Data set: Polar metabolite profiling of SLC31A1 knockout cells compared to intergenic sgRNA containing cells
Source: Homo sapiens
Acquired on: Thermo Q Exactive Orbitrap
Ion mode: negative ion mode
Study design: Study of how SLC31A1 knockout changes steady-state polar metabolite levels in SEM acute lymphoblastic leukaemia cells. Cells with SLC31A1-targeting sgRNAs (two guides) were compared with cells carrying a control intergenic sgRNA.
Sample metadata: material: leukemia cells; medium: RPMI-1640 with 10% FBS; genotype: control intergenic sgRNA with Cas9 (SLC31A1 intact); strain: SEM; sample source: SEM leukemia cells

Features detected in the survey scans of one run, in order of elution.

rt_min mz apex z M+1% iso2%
5.94 128.035 1.2e6 - - -
5.94 307.084 7.6e5 - - -
5.94 152.985 7.4e5 - - -
5.94 173.046 6.2e5 - - -
5.94 154.003 5.9e5 - - -
5.94 184.025 3.8e5 - - -
5.94 95.980 2.8e5 - - -
5.96 247.063 1.8e6 - - -
5.96 625.951 1.4e6 - - -
5.96 101.024 1.4e6 - - -
5.96 117.019 8.3e5 - - -
5.96 145.014 7.9e5 - - -
5.96 246.067 4.6e5 - - -
5.96 302.056 3.4e5 - - -
5.96 113.024 3.4e5 - - -
5.96 84.332 3.4e5 - - -
5.96 275.020 2.6e5 - - -
5.98 98.025 2.1e6 - - -
5.98 131.035 2.8e5 - - -
5.98 297.883 2.7e5 - - -
6.00 395.022 6.7e5 - - -
6.00 82.030 5.5e5 - - -
6.00 149.046 3.6e5 - - -
6.00 176.057 2.8e5 - - -
6.02 106.996 1.1e6 - - -
6.02 125.024 6.0e5 - - -
6.02 155.035 5.0e5 - - -
6.04 152.985 6.0e5 - - -
6.05 812.923 2.2e6 - - -
6.05 380.985 7.9e5 - - -
6.05 143.108 3.2e5 - - -
6.05 228.007 2.6e5 - - -
6.05 112.040 1.9e5 - - -
6.07 246.023 2.7e5 - - -
6.07 163.113 2.1e5 - - -
6.09 229.083 4.8e5 - - -
6.09 108.003 2.6e5 - - -
6.11 774.947 4.2e5 - - -
6.11 791.018 3.5e5 - - -
6.11 136.994 3.2e5 - - -
